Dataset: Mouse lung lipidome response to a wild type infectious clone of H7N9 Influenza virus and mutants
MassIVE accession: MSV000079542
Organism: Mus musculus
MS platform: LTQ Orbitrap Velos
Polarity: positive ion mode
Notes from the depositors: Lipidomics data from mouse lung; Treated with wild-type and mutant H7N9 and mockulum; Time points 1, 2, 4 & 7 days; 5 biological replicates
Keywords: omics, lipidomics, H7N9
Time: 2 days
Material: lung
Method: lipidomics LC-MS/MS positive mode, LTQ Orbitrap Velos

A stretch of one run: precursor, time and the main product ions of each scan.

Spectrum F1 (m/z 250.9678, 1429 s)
81.1011	110
97.1268	134
107.0144	167
121.0898	80
123.0783	197
163.1971	127
167.0966	139
175.0982	612
195.1393	133
205.1455	125
208.1756	117
208.9744	160
210.0536	227
233.2184	999

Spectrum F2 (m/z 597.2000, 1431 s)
219.1351	385
339.3401	309
341.3335	226
367.3438	573
371.2202	366
372.2452	361
521.4904	287
533.3897	371
534.5934	323
537.3646	560
539.3647	451
541.3105	360
579.4168	999
581.1395	627

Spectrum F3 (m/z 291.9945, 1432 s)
95.1001	118
130.9939	345
151.1479	160
210.9587	127
219.1459	119
229.1898	138
234.1555	173
235.1019	209
236.1737	127
247.1613	210
255.1884	130
273.3252	415
274.1664	999
275.2410	637

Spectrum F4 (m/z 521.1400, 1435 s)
280.9967	241
281.9761	122
283.0050	266
503.4160	75
505.0933	999

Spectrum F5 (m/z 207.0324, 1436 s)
125.0712	596
178.9647	51
191.0007	98
192.9805	40
196.9753	188
207.0323	999

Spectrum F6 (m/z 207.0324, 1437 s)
125.0763	368
137.1021	73
149.1043	84
151.1744	102
161.0752	193
165.0741	174
165.8879	74
180.0294	84
188.1550	202
189.0389	999
191.1292	106
192.9797	687
194.0037	76
196.9836	224

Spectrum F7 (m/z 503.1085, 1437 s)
147.0659	68
149.0451	999
167.0556	226
221.0845	203
239.0953	90
281.0516	597
299.0623	779
326.9660	101
341.0184	123
344.9769	445
359.0293	186
415.0373	340

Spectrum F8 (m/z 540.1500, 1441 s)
283.0780	108
284.1229	65
285.0366	69
297.3096	57
435.3088	62
477.4331	303
480.3287	90
482.3474	57
494.4607	64
495.3662	308
507.0409	288
521.6814	211
522.5039	490
523.2554	999

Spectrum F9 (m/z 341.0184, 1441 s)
97.0756	125
248.1847	124
266.3219	176
267.2407	359
281.1808	476
295.2733	189
296.1206	147
299.1794	228
305.0653	240
322.2573	285
323.1646	999
324.0594	155
324.9734	603
325.9339	524

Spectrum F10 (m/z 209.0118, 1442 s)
116.8560	298
121.1016	453
151.0752	369
151.1125	620
167.1150	297
167.1471	296
191.1163	510
191.1427	417
191.1791	641
192.9796	999
198.9724	375

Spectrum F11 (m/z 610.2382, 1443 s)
149.0449	436
167.0554	81
221.0844	468
225.0437	64
239.0951	283
266.9996	109
281.0514	290
285.0099	999
299.0620	392
344.9765	129
355.0700	850
400.9853	242
415.0387	55
418.9956	140

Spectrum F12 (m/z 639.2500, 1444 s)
372.2344	157
373.0694	164
374.0879	151
454.4099	78
526.2416	96
579.4393	126
581.3240	171
582.3512	821
583.3143	999
593.4230	220
594.4678	190
595.3857	92
620.6790	181
621.4285	329

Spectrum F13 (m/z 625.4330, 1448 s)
219.1397	812
221.0727	181
339.2857	164
369.1433	195
370.1094	226
440.3958	295
495.4378	147
549.1190	142
562.3936	228
565.3702	355
566.4303	180
580.6683	206
607.2977	999
608.2491	555

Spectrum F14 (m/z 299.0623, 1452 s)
169.1492	58
183.1217	66
199.1996	150
211.1260	56
225.0795	82
235.1627	55
239.1703	110
253.1655	158
257.1431	185
263.1552	61
264.2975	84
281.1775	565
282.1562	233
282.9818	999

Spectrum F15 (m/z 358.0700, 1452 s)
268.0005	29
268.9966	51
269.9971	89
285.0095	29
286.0103	169
287.0073	328
288.0075	587
342.0371	33
358.0687	999

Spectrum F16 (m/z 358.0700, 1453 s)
267.0444	121
267.9552	351
269.0057	771
269.9794	999
270.8739	63
284.3102	71
286.9511	43
287.9651	49
313.1154	150
340.2608	168
341.1776	75
342.0382	76
358.0660	182

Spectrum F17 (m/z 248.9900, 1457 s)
161.0962	37
205.0266	23
223.0291	21
225.0433	20
226.0431	162
238.9675	45
240.9465	24
248.9890	999

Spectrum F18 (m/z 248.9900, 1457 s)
83.0632	86
151.1111	102
161.0652	216
179.2112	92
189.0559	241
203.2481	95
205.1863	267
206.1623	116
207.0463	268
208.0176	934
213.1239	159
231.2044	999
232.1270	83
238.9457	84

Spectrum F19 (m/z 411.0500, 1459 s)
217.0182	999

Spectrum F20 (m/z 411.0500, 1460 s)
216.9370	999
393.1700	83

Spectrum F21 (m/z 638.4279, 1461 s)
100.1124	999
101.1156	70
526.1842	170
581.2416	47
582.2457	447

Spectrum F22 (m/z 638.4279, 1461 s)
373.0402	92
453.3631	72
575.5240	76
581.1906	223
582.2474	999
583.4348	54
593.4451	212
620.3932	72

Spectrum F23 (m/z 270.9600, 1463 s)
158.1541	999
159.1568	117
252.2326	294
253.2356	89

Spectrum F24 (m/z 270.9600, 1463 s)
71.1053	378
158.1125	79
159.0999	999
211.0372	100
217.2021	57
225.2065	81
229.0024	43
230.0121	42
235.2600	62
253.1819	363
254.2285	164

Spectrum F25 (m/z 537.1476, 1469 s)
149.0451	850
150.0439	173
167.0557	166
221.0843	136
281.0516	771
282.0524	737
299.0624	917
300.0627	999
342.0186	134
344.9770	156
345.9770	284
360.0296	205
415.0370	201
416.0379	751

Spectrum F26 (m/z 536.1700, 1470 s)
147.0659	42
149.0451	465
167.0556	98
221.0846	106
223.0640	100
239.0951	53
281.0517	756
299.0624	999
326.9665	44
341.0184	110
344.9770	144
359.0295	160
415.0376	555
503.1073	67

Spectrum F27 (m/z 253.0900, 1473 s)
111.1277	45
123.1166	70
147.1718	41
165.1418	41
179.1709	41
193.0363	143
195.0087	433
197.0814	68
207.2615	118
210.9818	699
217.2281	211
225.1762	92
235.1842	999

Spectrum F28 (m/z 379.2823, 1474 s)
123.1190	47
255.1997	59
305.1380	52
319.1909	104
321.2672	52
323.3081	109
333.1206	61
334.2724	141
337.0913	49
338.2494	52
343.3759	64
361.2605	999
362.1699	192

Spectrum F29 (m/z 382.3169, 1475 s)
103.1191	999
175.0990	549
322.3039	118
323.2893	55
337.1579	179
364.3154	519
365.3958	141

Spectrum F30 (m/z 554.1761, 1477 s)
371.0851	293
413.3560	100
449.0678	105
473.3959	174
491.4637	457
496.2554	95
508.3232	174
509.3242	999
510.4323	197
518.4700	115
519.3110	204
535.5584	335
536.4274	555
537.4553	779

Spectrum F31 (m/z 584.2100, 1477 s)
371.0692	392
372.0828	300
373.0610	999
373.7350	47
521.0779	265

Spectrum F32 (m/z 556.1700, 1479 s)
381.3287	131
426.3895	154
439.2666	152
457.4455	142
475.4837	347
480.3176	125
492.6690	266
493.4276	747
510.5424	247
511.4333	520
512.2466	121
520.3777	293
538.4048	999
539.4445	903

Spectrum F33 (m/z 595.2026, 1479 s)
116.0706	83
116.9675	40
131.1052	44
184.0733	999
185.0770	193
199.1442	61
228.2362	44
276.1739	50
291.1938	47
322.3105	321
327.2528	43
359.4104	46
387.8434	44
494.4305	177

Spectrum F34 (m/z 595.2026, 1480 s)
184.0832	773
372.0688	172
494.4238	614
497.3998	204
532.3864	257
535.3043	436
537.3448	237
549.5031	291
550.4896	284
559.4850	325
576.5648	608
577.4135	999
578.1721	357
586.6984	145

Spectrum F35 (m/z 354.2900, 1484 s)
103.0484	999
175.0137	738
266.9598	278
309.1602	62
336.3362	134
337.2076	382

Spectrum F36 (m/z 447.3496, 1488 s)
85.1054	125
99.1257	130
141.0240	713
149.0742	69
289.0660	999
307.1621	391
343.1158	45
384.0621	86
387.1090	99
391.0656	53
402.4310	65
411.2712	47
429.3994	346
431.0121	998

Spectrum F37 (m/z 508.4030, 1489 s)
289.1371	54
307.1230	427
445.2540	999
463.2137	378
490.3445	91

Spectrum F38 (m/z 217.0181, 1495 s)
111.0608	76
114.1193	52
126.0577	65
143.1738	62
147.1921	82
155.1157	289
157.0997	491
158.0360	185
173.1693	454
174.9865	138
176.0123	999
189.2010	61
199.1654	616
200.1515	52

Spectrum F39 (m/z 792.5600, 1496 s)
605.5880	103
606.6420	171
607.5773	999
651.6768	42
774.5177	64
783.6659	55

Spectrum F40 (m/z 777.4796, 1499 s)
321.1783	65
377.3349	56
508.2731	55
592.5795	187
620.4049	58
640.4170	140
696.3735	999
717.4662	42
759.4585	155
760.2660	63

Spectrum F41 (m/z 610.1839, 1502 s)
149.0450	187
167.0555	47
221.0845	299
239.0951	150
266.9993	61
281.0518	179
285.0099	389
299.0622	215
344.9764	59
355.0702	999
400.9851	130
415.0368	70
418.9955	76

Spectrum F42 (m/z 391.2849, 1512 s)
113.0820	296
148.9495	874
166.9568	202
261.1612	172
279.0925	999
373.2467	135

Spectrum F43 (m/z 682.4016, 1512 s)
353.1880	300
525.2169	73
581.2808	490
637.3422	999

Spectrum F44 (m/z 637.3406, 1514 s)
147.1172	41
165.0315	496
229.0993	57
239.0836	48
241.0629	178
297.1259	259
337.0245	65
353.1886	999
393.0875	79
525.1578	62
525.2247	214
581.2052	45
581.2869	333
637.3430	124

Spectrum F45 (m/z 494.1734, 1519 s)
184.0985	54
307.1486	67
413.2984	47
420.8284	47
431.3575	356
434.5251	77
436.4006	70
445.1234	161
449.2468	999
457.0030	48
458.3056	75
475.4341	77
476.3533	453
477.3443	88

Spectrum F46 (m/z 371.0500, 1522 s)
116.9682	392
195.0361	999
268.9500	89
285.0099	102
310.9971	44

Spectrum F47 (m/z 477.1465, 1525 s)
195.1070	80
345.2316	98
373.0276	82
375.2915	68
403.3186	110
414.1900	83
415.3243	72
417.3701	171
431.4063	204
435.2504	102
449.3265	89
458.7418	177
459.3975	999
460.3556	879

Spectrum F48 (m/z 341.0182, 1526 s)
324.9872	368
341.0184	999

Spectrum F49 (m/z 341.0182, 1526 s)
267.0098	54
281.1698	119
285.2010	84
295.1830	50
299.2777	105
322.3892	99
323.2293	161
324.9344	999
325.9706	288

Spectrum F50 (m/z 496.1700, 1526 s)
104.0463	111
184.0816	244
196.1841	43
355.3764	89
415.3457	46
433.2436	214
438.4874	56
441.1912	64
447.2064	161
451.4154	302
477.7563	80
478.3989	999
479.5179	188

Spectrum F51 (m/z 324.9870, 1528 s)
123.1298	49
163.1964	50
207.1156	44
212.1252	48
255.1110	41
265.1315	48
267.1903	66
279.2422	76
281.3036	50
283.2611	85
289.1936	167
297.2296	74
306.2411	65
307.2147	999

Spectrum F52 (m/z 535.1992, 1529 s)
194.9925	93
297.0867	73
341.1614	94
458.1903	84
461.2010	144
475.4437	208
477.2673	198
489.2140	97
490.4126	134
494.2118	71
499.4534	252
516.5142	141
517.3654	999
518.3481	122

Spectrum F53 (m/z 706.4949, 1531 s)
184.0172	999
576.3981	41
625.6196	69
643.3593	51
648.5055	301
661.6298	62
662.5455	66
688.5668	251
689.6147	41

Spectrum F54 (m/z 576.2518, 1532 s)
301.0732	137
391.4805	152
445.1522	267
446.3330	152
477.2509	136
481.0376	143
501.8275	139
513.2647	332
516.4331	326
531.3187	319
532.5106	218
557.9352	507
558.6268	994
559.5048	999

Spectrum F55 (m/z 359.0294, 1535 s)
219.9773	83
247.1631	132
256.1158	85
270.9571	116
296.1591	176
299.0751	320
303.2564	92
313.1983	222
314.2555	802
317.1822	104
323.3436	173
331.2116	162
341.1406	999
342.3265	275

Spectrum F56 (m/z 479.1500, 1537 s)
197.1792	76
293.3033	64
397.4558	57
416.4268	143
419.3145	156
421.1949	206
423.2214	230
433.4013	81
434.3596	252
443.4950	72
460.4779	166
461.4728	999
462.4667	76
463.0963	93

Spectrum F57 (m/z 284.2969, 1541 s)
98.1238	82
193.0858	103
202.1056	73
213.1057	82
222.8408	145
224.1955	71
225.0888	86
226.1333	90
237.7442	91
239.1452	999
249.2477	100
266.2651	962
267.1019	756
268.1333	97

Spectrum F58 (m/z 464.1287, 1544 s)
95.0845	515
100.1125	999
109.1012	478
123.0809	642
178.1296	336
198.9633	331
275.2322	431
287.9751	388
292.3002	578
296.9941	412
310.3123	677

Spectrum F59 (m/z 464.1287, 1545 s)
113.0628	57
334.2215	72
383.1767	49
401.3028	73
404.2780	50
407.2097	55
408.1784	134
419.1614	460
420.4669	52
445.4453	167
446.3734	492
447.1188	999

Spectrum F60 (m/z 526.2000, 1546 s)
448.1353	103
449.1136	999
463.2744	42
481.3396	105
508.3695	117

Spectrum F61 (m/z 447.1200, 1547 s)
149.0451	424
151.0416	148
167.0555	56
225.0436	68
227.0406	56
326.9822	110
341.0175	128
342.0186	103
343.0164	652
344.9954	49
359.0296	177
360.0298	108
361.0264	999
445.1053	43

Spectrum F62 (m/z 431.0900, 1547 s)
98.9844	134
149.0450	384
150.0439	57
151.0418	143
167.0555	83
311.2948	80
326.9843	77
341.0182	111
342.0186	133
343.0161	647
359.0290	185
360.0297	210
361.0266	999
431.0879	73

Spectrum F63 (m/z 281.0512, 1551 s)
161.1324	41
165.2010	48
175.1596	42
197.0416	52
207.0701	69
221.1104	506
223.1276	51
245.2039	172
263.1635	999

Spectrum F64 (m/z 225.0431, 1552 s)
141.1127	72
155.1728	54
165.1507	105
183.0307	374
189.1761	46
197.1737	79
208.9968	999
209.8672	70
211.1015	57

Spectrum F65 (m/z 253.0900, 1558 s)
109.0901	46
123.1224	70
129.1072	51
137.1489	57
151.1045	48
169.1064	48
193.0671	82
195.1300	455
197.1356	168
207.2068	148
209.1430	53
211.0203	683
217.2386	356
235.1600	999

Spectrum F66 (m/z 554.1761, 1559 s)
199.0728	350
311.2813	999
449.2066	123
463.4169	82
473.4392	148
491.4496	376
494.5600	83
496.2474	139
508.4915	86
509.4170	548
519.5868	168
535.6726	262
536.5268	292
537.4702	369

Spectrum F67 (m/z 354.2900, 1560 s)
103.0566	999
175.0592	702
266.9630	499
309.0981	43
337.2431	341

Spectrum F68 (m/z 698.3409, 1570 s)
329.0968	72
409.0640	55
541.1575	370
597.2198	999
653.2829	709

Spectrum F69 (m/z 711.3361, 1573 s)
195.0725	174
481.3510	182
523.4052	248
526.4886	263
613.5737	570
629.3597	185
630.8091	224
635.4669	248
649.5842	159
651.3672	249
653.2343	675
665.8699	221
666.9729	165
693.3418	999

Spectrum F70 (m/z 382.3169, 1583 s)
103.0698	999
175.0088	538
337.2932	319
346.2179	93
347.4071	48
364.3329	334
365.2493	188

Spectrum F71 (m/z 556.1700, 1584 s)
199.1508	265
311.2858	247
312.2317	798
475.3001	276
492.4949	286
493.3575	999
496.1149	273
498.5060	302
510.4666	363
511.4473	505
537.6920	416
538.3792	614
539.3678	703
547.7382	313

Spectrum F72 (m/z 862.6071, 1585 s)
110.0215	42
120.9664	168
184.0735	152
207.9981	999
655.5676	166
677.5476	252
775.5228	129

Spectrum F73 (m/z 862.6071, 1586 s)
655.5934	66
677.5970	276
761.4501	89
775.5891	150
817.5625	999
844.5623	70

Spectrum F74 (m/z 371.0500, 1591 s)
147.0437	48
194.9967	99
241.1865	57
259.1167	179
295.0106	53
310.8991	67
328.9358	572
353.1284	168
355.0399	999

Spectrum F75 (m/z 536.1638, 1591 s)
147.0660	42
149.0450	662
167.0555	130
221.0842	126
223.0635	87
225.0429	84
239.0951	59
281.0514	746
299.0621	999
326.9658	79
341.0175	91
344.9765	359
359.0284	126
415.0369	181

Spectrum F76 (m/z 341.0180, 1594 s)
229.0440	133
253.1967	181
263.2576	126
267.1901	348
281.1417	873
285.1810	286
295.2877	265
299.1551	335
305.2753	208
309.2209	363
322.3123	413
323.2499	999
324.7982	627
326.0035	222

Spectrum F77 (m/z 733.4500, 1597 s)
184.0238	999
185.0182	188
635.5516	46
670.2966	42
675.4644	76
715.5380	174
716.5436	110

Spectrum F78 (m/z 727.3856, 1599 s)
369.2012	127
370.1894	68
607.6682	64
629.5718	297
653.4491	195
654.3427	999
669.3147	633
709.5356	115

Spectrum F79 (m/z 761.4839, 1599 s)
151.0757	75
184.0735	999
185.0772	125
191.1431	251
207.1378	67

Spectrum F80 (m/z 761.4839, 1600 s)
183.9883	278
207.1277	75
281.0270	45
410.2624	69
506.2395	42
548.0996	151
576.5100	132
604.3898	42
642.4868	65
660.3931	97
698.4246	846
715.5297	60
716.4464	999
743.6506	71

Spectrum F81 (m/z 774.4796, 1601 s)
184.0928	252
392.2675	79
589.6708	629
633.6351	241
642.7480	89
644.5815	109
650.6838	132
687.4835	129
696.4191	81
716.4299	199
730.6156	110
731.7133	144
756.5074	999
757.4927	203

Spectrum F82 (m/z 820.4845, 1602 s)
523.4081	49
536.2493	60
627.1796	70
633.6229	48
634.6080	101
635.6128	577
733.5673	163
757.4702	60
773.4685	591
784.4639	67
789.5397	999
801.9078	112
802.6365	469
803.6881	54

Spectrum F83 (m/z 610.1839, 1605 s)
149.0450	186
221.0843	309
239.0949	141
266.9992	48
281.0514	169
285.0099	383
299.0620	221
344.9764	57
355.0700	999
400.9856	133
415.0370	83
418.9949	74

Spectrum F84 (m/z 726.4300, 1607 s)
145.0875	56
184.0727	153
203.8876	53
239.1083	58
258.1351	64
297.1972	61
348.9632	59
369.1832	999
447.1702	288
487.6703	70
530.8207	61
543.5002	67
620.1274	59
667.4920	60

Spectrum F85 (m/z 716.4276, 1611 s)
184.0581	89
207.1001	88
410.1978	115
548.2823	95
575.5493	136
579.2567	47
604.3696	42
618.5088	85
653.3242	246
657.5884	45
660.3610	90
671.3165	999
698.3082	275
699.5483	82

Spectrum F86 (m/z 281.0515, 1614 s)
104.9320	86
123.0837	74
125.1564	46
141.1426	45
155.1133	45
179.2284	46
207.0586	64
221.1533	552
223.1436	103
225.1363	49
235.2802	104
245.2839	131
263.2348	999
264.2509	117

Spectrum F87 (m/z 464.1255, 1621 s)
100.1123	999
123.0802	452
128.9810	308
149.8877	281
180.0779	286
195.1546	284
230.2371	305
259.9162	283
361.0214	385
424.9083	252
445.3698	432

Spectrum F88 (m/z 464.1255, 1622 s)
404.3475	58
418.4708	46
419.2928	311
429.2894	44
445.3745	218
446.3769	499
447.1461	999

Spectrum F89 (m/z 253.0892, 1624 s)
123.1464	85
165.1164	52
168.9750	92
179.0568	52
193.0978	160
195.0164	539
197.2195	90
207.1797	123
210.9427	902
217.1953	185
225.1027	97
235.1441	999

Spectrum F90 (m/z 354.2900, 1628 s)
103.0661	999
175.0706	711
266.9790	366
336.3207	97
337.2415	329

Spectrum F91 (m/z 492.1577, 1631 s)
342.0960	42
429.2178	43
447.2643	999
474.4990	244
475.3609	52
